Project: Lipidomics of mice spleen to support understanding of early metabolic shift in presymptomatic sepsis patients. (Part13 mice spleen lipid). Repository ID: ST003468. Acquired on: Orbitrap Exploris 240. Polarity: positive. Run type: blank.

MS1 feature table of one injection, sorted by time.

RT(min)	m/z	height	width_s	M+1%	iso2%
0.58	357.116	5.2e4	4	-	-
0.58	622.842	5.1e4	3	-	-
0.59	319.199	1.5e5	3	-	-
0.59	231.120	1.3e5	3	-	-
0.59	261.112	1.2e5	2	-	-
0.59	210.110	1.0e5	4	-	-
0.59	356.909	9.9e4	5	-	-
0.59	297.217	7.9e4	3	-	-
0.59	275.147	7.8e4	3	-	-
0.59	272.944	6.6e4	5	-	-
0.60	325.249	1.8e5	3	24	-
0.60	225.110	1.5e5	3	-	-
0.60	311.233	1.3e5	3	-	-
0.60	245.136	1.1e5	2	-	-
0.60	213.110	8.9e4	3	-	-
0.60	269.136	6.9e4	4	-	-
0.60	201.110	6.6e4	3	-	-
0.60	398.337	6.2e4	3	-	-
0.60	304.895	6.1e4	10	-	-
0.60	283.153	5.6e4	5	-	-
0.60	384.322	5.2e4	4	-	-
0.61	220.935	1.8e5	9	-	-
0.61	271.152	1.8e5	3	-	-
0.61	418.880	1.6e5	5	-	-
0.61	339.264	1.2e5	3	-	-
0.61	486.867	1.1e5	5	-	-
0.61	579.362	8.7e4	5	-	-
0.61	267.158	7.2e4	5	-	-
0.61	321.131	7.2e4	4	-	-
0.61	287.147	6.4e4	4	-	-
0.61	554.855	5.6e4	5	-	-
0.62	367.238	1.6e5	3	-	-
0.62	231.159	1.1e5	4	-	-
0.62	631.392	7.6e4	7	-	-
0.62	249.170	7.3e4	3	-	-
0.62	368.243	7.0e4	5	-	-
0.62	317.174	6.3e4	3	-	-
0.62	229.143	5.3e4	4	-	-
0.62	294.878	5.0e4	9	-	-
0.62	321.168	4.9e4	4	-	-
0.62	212.165	4.9e4	5	-	-
0.62	252.159	4.7e4	8	-	-
0.63	350.892	2.0e5	32	-	-
0.63	260.203	1.9e5	3	-	-
0.63	324.238	1.8e5	3	-	-
0.63	289.201	1.2e5	3	-	-
0.63	281.174	9.2e4	7	-	-
0.63	279.158	8.7e4	4	-	-
0.63	329.194	8.4e4	3	-	-
0.63	334.915	6.3e4	5	-	-
0.63	301.141	6.1e4	8	-	-
0.63	259.206	6.0e4	3	-	-
0.63	255.158	5.5e4	15	-	-
0.63	279.180	5.1e4	5	-	-
0.63	372.274	5.0e4	8	-	-
0.63	609.882	5.0e4	30	-	-
0.63	307.893	4.6e4	5	-	-
0.65	264.232	8.3e4	3	-	-
0.65	480.850	7.2e4	8	-	-
0.65	367.295	6.8e4	3	39	-
0.65	225.148	6.7e4	5	-	-
0.65	232.227	6.5e4	3	-	-
0.65	244.191	6.3e4	6	-	-
0.65	595.372	5.9e4	11	-	-
0.65	293.173	5.6e4	7	-	-
0.65	263.164	5.3e4	8	-	-
0.65	237.148	5.2e4	8	-	-
0.66	384.296	2.0e5	5	-	-
0.66	207.159	8.1e4	3	-	-
0.66	209.154	6.7e4	8	-	-
0.66	293.196	5.2e4	4	-	-
0.67	304.263	1.6e5	3	-	-
0.67	265.201	9.4e4	3	-	-
0.67	248.222	9.2e4	3	-	-
0.67	469.295	8.9e4	9	41	-
0.67	305.267	6.9e4	3	-	-
0.67	251.163	5.8e4	6	-	-
0.67	291.195	5.7e4	8	-	-
0.67	239.164	5.5e4	7	-	-
0.68	412.290	8.1e4	4	-	-
0.68	340.269	7.8e4	4	-	-
0.68	309.206	7.6e4	9	-	-
0.68	265.180	7.1e4	11	-	-
0.68	381.311	6.9e4	4	-	-
0.68	328.248	6.5e4	8	-	-
0.68	425.311	6.4e4	4	-	-
0.69	500.379	2.0e5	4	21	-
0.69	250.178	1.7e5	3	-	-
0.69	306.264	1.6e5	4	-	-
0.69	498.363	1.3e5	5	29	-
0.69	323.243	1.2e5	3	-	-
0.69	470.332	4.8e4	5	-	-
0.70	283.190	7.6e4	11	-	-
0.70	313.097	6.9e4	3	-	-
0.70	311.222	6.7e4	16	-	-
0.70	356.279	6.4e4	10	-	-
0.70	211.169	6.1e4	5	-	-
0.71	558.422	1.7e5	10	28	-
0.71	398.311	1.2e5	3	-	-
0.71	288.234	8.9e4	3	-	-
0.71	556.406	7.1e4	4	51	-
0.71	628.184	5.9e4	3	-	-
0.71	307.189	5.4e4	12	-	-
0.71	293.211	5.4e4	13	-	-
0.71	216.232	5.4e4	5	-	-
0.71	214.216	5.3e4	3	-	-
0.72	260.258	7.5e4	3	-	-
0.72	484.348	6.4e4	5	-	-
0.72	237.185	6.2e4	9	-	-
0.72	426.306	5.5e4	5	-	-
0.73	260.222	2.1e5	5	18	-
0.73	456.353	9.5e4	4	-	-
0.73	219.138	7.0e4	4	-	-
0.73	306.290	6.0e4	3	-	-
0.74	474.285	1.8e5	8	-	-
0.74	432.238	1.7e5	4	-	-
0.74	223.169	6.4e4	9	-	-
0.74	330.264	6.3e4	9	-	-
0.74	285.206	6.3e4	8	-	-
0.74	213.146	5.1e4	3	-	-
0.74	617.466	5.0e4	17	-	-
0.75	293.232	8.4e4	5	-	-
0.77	249.185	1.0e5	9	-	-
0.77	276.253	8.8e4	4	-	-
0.78	343.295	1.1e5	5	-	-
0.78	674.505	6.4e4	4	-	-
0.78	752.562	5.0e4	7	-	-
0.78	515.398	4.8e4	7	-	-
0.79	416.215	1.9e5	8	-	-
0.79	318.281	1.5e5	3	-	-
0.79	387.193	1.2e5	3	-	-
0.79	432.253	9.9e4	3	-	-
0.79	475.288	7.5e4	7	-	-
0.79	413.073	5.6e4	4	-	-
0.79	374.164	4.8e4	3	-	-
0.80	437.193	2.1e5	6	27	-
0.80	355.070	1.8e5	4	38	-
0.80	453.167	1.3e5	5	34	-
0.80	358.295	9.2e4	9	-	-
0.80	351.274	7.4e4	3	-	-
0.80	342.300	5.2e4	15	-	-
0.80	417.040	4.6e4	10	-	-
0.81	302.269	9.7e4	4	-	-
0.81	251.200	8.1e4	17	-	-
0.81	313.237	7.5e4	12	-	-
0.81	362.886	5.2e4	66	-	-
0.81	301.876	4.9e4	25	-	-
0.82	232.928	1.6e5	153	-	-
0.82	375.322	6.7e4	5	-	-
0.82	436.149	5.5e4	4	-	-
0.83	242.248	6.0e4	4	-	-
0.83	300.916	6.0e4	18	-	-
0.83	781.584	5.8e4	9	-	-
0.83	214.253	5.2e4	7	-	-
0.83	790.588	4.8e4	9	-	-
0.84	426.342	2.0e5	5	24	-
0.84	316.284	8.0e4	3	-	-
0.84	270.206	7.5e4	3	-	-
0.84	442.272	5.8e4	3	-	-
0.84	598.270	5.3e4	2	-	-
0.85	214.918	2.3e5	451	-	-
0.85	260.258	5.1e4	3	-	-
0.88	337.075	5.9e4	3	-	-
0.88	482.369	5.2e4	3	-	-
0.89	223.064	1.6e5	5	-	-
0.90	277.216	6.7e4	6	-	-
0.91	478.322	9.3e4	4	43	-
0.93	381.254	1.4e5	3	32	-
0.94	447.099	8.5e4	7	36	28
0.94	429.089	6.9e4	7	44	-
0.94	542.426	5.6e4	5	-	-
0.95	313.143	7.9e4	4	-	-
0.95	358.201	6.5e4	4	-	-
0.95	335.125	5.7e4	5	-	-
0.95	351.100	5.0e4	4	-	-
0.95	465.110	4.9e4	4	-	-
0.96	487.092	5.5e4	7	48	-
0.96	347.212	5.5e4	3	-	-
0.97	510.168	1.1e5	6	-	-
0.97	269.211	8.2e4	20	-	-
0.97	511.168	6.0e4	5	-	-
1.00	301.249	1.6e5	3	23	-
1.00	434.311	4.9e4	4	-	-
1.02	301.141	1.1e5	5	19	-
1.02	253.180	8.7e4	4	-	-
1.03	271.227	6.5e4	7	-	-
1.03	279.159	5.2e4	4	-	-
1.06	281.051	1.8e5	4	16	-
1.06	299.078	1.7e5	4	-	-
1.06	224.062	1.2e5	4	-	-
1.06	225.060	9.8e4	4	-	-
1.06	325.228	5.5e4	3	-	-
1.06	248.059	5.1e4	3	-	-
1.06	227.022	4.9e4	3	-	-
1.08	225.043	1.6e5	4	-	-
1.08	355.070	8.9e4	4	25	-
1.08	272.295	5.9e4	3	-	-
1.11	316.321	1.2e5	4	-	-
1.14	300.290	1.1e5	3	-	-
1.14	415.212	6.8e4	4	-	-
1.15	482.324	9.8e4	5	23	-
1.19	539.128	5.5e4	4	47	-
1.21	332.316	8.6e4	5	16	-
1.21	326.378	5.2e4	5	-	-
1.22	521.118	1.3e5	5	47	28
1.22	584.187	8.3e4	5	48	35
1.22	561.110	5.3e4	4	46	-
1.24	556.155	7.9e4	4	40	30
1.29	284.331	1.7e5	5	22	-
1.29	272.258	9.6e4	9	-	-
1.29	297.242	7.8e4	5	-	-
1.29	314.269	4.8e4	4	-	-
1.29	330.337	4.7e4	3	-	-
1.30	207.174	9.7e4	4	-	-
1.30	632.154	6.7e4	3	55	-
1.30	341.305	5.0e4	7	-	-
1.31	299.258	7.5e4	10	23	-
1.31	298.347	5.0e4	5	-	-
1.32	329.280	8.3e4	3	-	-
1.33	580.361	9.8e4	8	-	-
1.34	496.340	9.8e4	5	-	-
1.38	251.047	9.5e4	5	-	-
1.39	557.445	6.1e4	10	-	-
1.39	436.261	5.9e4	4	-	-
1.39	753.065	5.0e4	11	-	-
1.41	355.070	2.2e5	4	32	-
1.41	522.204	2.0e5	3	39	25
1.41	281.051	2.0e5	4	-	-
1.41	299.078	1.9e5	3	-	-
1.41	225.043	1.5e5	4	-	-
1.41	551.381	1.5e5	5	22	-
1.41	224.063	1.1e5	5	-	-
1.41	613.351	9.6e4	4	-	-
1.41	372.347	8.8e4	5	-	-
1.41	301.058	8.8e4	3	-	-
1.41	429.089	6.5e4	3	-	-
1.41	248.059	5.4e4	2	-	-
1.41	500.320	4.7e4	7	-	-
1.42	604.363	1.8e5	4	38	-
1.42	225.061	1.3e5	4	-	-
1.42	300.061	1.2e5	4	-	-
1.42	467.126	9.4e4	3	-	-
1.42	531.274	9.0e4	4	-	-
1.42	494.173	8.6e4	4	-	-
1.44	242.284	1.2e5	3	-	-
1.46	549.150	6.4e4	3	-	-
1.48	428.374	1.2e5	5	37	-
1.50	363.311	7.7e4	8	-	-
1.55	579.362	5.8e4	9	105	-
1.55	694.521	4.8e4	9	78	-
1.55	271.916	4.8e4	25	-	-
1.56	255.944	1.3e5	160	-	-
1.56	543.841	8.2e4	5	-	-
1.56	344.875	6.4e4	117	-	-
1.56	734.525	5.8e4	6	-	-
1.56	274.975	5.1e4	34	-	-
1.56	213.160	5.0e4	11	-	-
1.57	724.411	2.0e5	5	42	-
1.57	668.347	1.7e5	4	43	-
1.57	819.460	1.1e5	4	-	-
1.57	595.137	7.9e4	9	-	-
1.57	695.357	7.5e4	4	-	-
1.57	319.284	7.2e4	6	-	-
1.57	639.398	6.6e4	5	76	-
1.57	672.526	6.6e4	5	-	-
1.57	306.872	6.5e4	28	-	-
1.57	298.878	6.2e4	168	-	-
1.57	371.227	6.2e4	5	-	-
1.57	447.282	6.0e4	5	-	-
1.57	721.258	5.9e4	3	-	-
1.57	518.369	5.1e4	9	-	-
1.57	573.859	5.1e4	5	-	-
1.57	300.916	5.0e4	8	-	-
1.58	412.863	7.9e4	138	-	-
1.58	761.356	6.7e4	10	-	-
1.58	596.138	5.8e4	3	-	-
1.58	389.257	4.8e4	5	-	-
1.59	811.105	5.7e4	6	-	-
1.59	301.147	4.8e4	9	-	-
1.59	681.996	4.7e4	9	-	-
1.60	286.274	7.6e4	3	-	-
1.63	613.148	5.8e4	4	58	-
1.64	220.183	1.1e5	6	-	-
1.64	205.159	6.1e4	5	-	-
1.72	630.174	1.0e5	5	56	41
1.74	650.439	7.6e4	8	31	-
1.77	498.356	5.0e4	5	-	-
1.83	706.172	6.6e4	5	63	48
1.87	357.311	1.4e5	4	21	-
1.90	270.279	5.0e4	5	-	-
1.91	369.384	4.9e4	5	-	-
1.91	524.372	4.7e4	5	-	-
2.00	575.105	2.0e5	4	50	39
2.00	520.139	1.9e5	4	-	-
2.00	596.223	1.8e5	4	54	30
2.00	521.137	1.1e5	3	-	-
2.00	297.082	6.3e4	5	-	-
2.00	299.062	4.9e4	5	-	-
2.00	375.096	4.7e4	4	-	-
2.00	225.043	4.6e4	4	-	-
2.01	223.064	2.2e5	5	-	-
2.01	298.347	2.1e5	5	20	-
2.01	559.132	1.6e5	4	39	27
2.01	400.379	7.1e4	5	-	-
2.01	568.191	6.8e4	4	42	-
2.01	445.120	5.4e4	5	-	-
2.03	488.301	5.3e4	3	-	-
2.17	415.237	5.9e4	5	-	-
2.22	710.431	7.5e4	5	45	-
2.22	459.416	6.1e4	5	-	-
2.22	431.384	5.8e4	5	-	-
2.22	228.196	5.6e4	8	-	-
2.23	355.070	1.1e5	4	24	-
2.35	704.193	1.2e5	5	-	-
2.35	705.194	9.0e4	5	69	37
2.38	654.333	1.5e5	5	35	-
2.39	710.394	1.0e5	5	45	-
2.44	459.416	6.4e4	5	-	-
2.50	704.193	8.4e4	5	67	-
2.59	447.100	5.3e4	4	39	-
2.60	469.081	8.6e4	4	41	-
2.62	576.426	7.5e4	5	32	-
2.62	520.363	7.5e4	5	39	-
2.63	219.174	6.4e4	7	-	-
2.63	548.394	5.7e4	4	-	-
2.65	780.191	5.1e4	5	79	59
2.84	560.432	4.7e4	7	31	-
2.90	488.302	5.4e4	5	-	-
2.91	355.070	8.9e4	5	-	-
2.91	389.112	4.7e4	5	-	-
2.92	445.120	1.9e5	4	37	24
2.92	593.158	1.6e5	5	50	47
2.92	649.124	1.5e5	5	50	44
2.92	670.242	1.3e5	4	49	34
2.92	633.151	6.2e4	5	51	-
2.92	224.063	5.4e4	5	-	-
2.92	642.210	4.7e4	3	-	-
2.93	688.162	5.9e4	9	-	-
2.97	538.145	4.9e4	3	-	-
2.99	732.225	6.2e4	7	63	52
3.07	592.420	6.0e4	4	-	-
3.15	443.268	8.8e4	5	-	-
3.22	549.918	5.5e4	37	-	-
3.22	909.556	4.8e4	32	-	-
3.24	573.861	4.7e4	15	-	-
3.25	391.284	7.2e4	32	-	-
3.25	413.266	7.2e4	9	31	-
3.26	436.342	4.7e4	9	-	-
3.27	953.582	4.7e4	33	-	-
3.28	778.212	1.9e5	4	67	53
3.28	533.280	1.0e5	63	-	-
3.29	682.516	5.2e4	63	-	-
3.30	702.538	7.0e4	72	30	-
3.31	898.169	6.6e4	29	-	-
3.35	636.479	5.1e4	28	68	-
3.35	695.023	5.0e4	39	-	-
3.35	436.400	4.8e4	39	-	-
3.37	566.176	8.9e4	4	44	-
3.37	839.625	6.6e4	45	-	-
3.37	598.112	5.9e4	7	-	-
3.37	301.058	5.5e4	3	-	-
3.37	415.043	4.9e4	92	-	-
3.37	225.043	4.8e4	5	-	-
3.38	223.064	2.1e5	5	-	-
3.38	543.100	9.7e4	4	45	30
3.38	281.051	9.5e4	5	-	-
3.38	297.082	9.4e4	7	-	-
3.38	300.061	7.2e4	5	-	-
3.38	503.107	5.5e4	7	-	-
3.38	574.433	5.5e4	53	-	-
3.39	559.074	1.5e5	5	50	39
3.39	779.212	8.3e4	4	73	-
3.39	752.563	7.4e4	27	-	-
3.39	674.288	7.1e4	3	-	-
3.39	593.945	5.4e4	23	-	-
3.40	778.212	1.0e5	5	-	-
3.40	623.804	6.3e4	35	-	-
3.40	782.086	6.1e4	35	57	-
3.41	662.833	7.9e4	56	-	-
3.41	1006.719	6.3e4	64	-	-
3.41	840.127	6.2e4	45	-	-
3.43	478.178	7.1e4	4	48	-
3.43	810.605	6.3e4	43	94	-
3.43	659.984	5.6e4	34	-	-
3.44	371.101	9.9e4	5	29	-
3.44	571.429	7.5e4	78	-	-
3.44	643.151	6.1e4	53	-	-
3.46	723.542	6.7e4	47	-	-
3.46	956.211	6.6e4	58	-	-
3.46	985.231	6.3e4	54	-	-
3.47	662.498	8.3e4	54	-	-
3.47	549.416	8.2e4	83	-	-
3.47	527.404	7.1e4	37	-	-
3.48	674.288	1.3e5	5	33	-
3.48	719.345	4.7e4	4	-	-
3.49	747.377	9.2e4	6	41	-
3.51	854.209	6.2e4	3	78	70
3.51	466.374	5.4e4	34	-	-
3.54	955.709	6.7e4	34	-	-
3.54	592.420	4.9e4	3	-	-
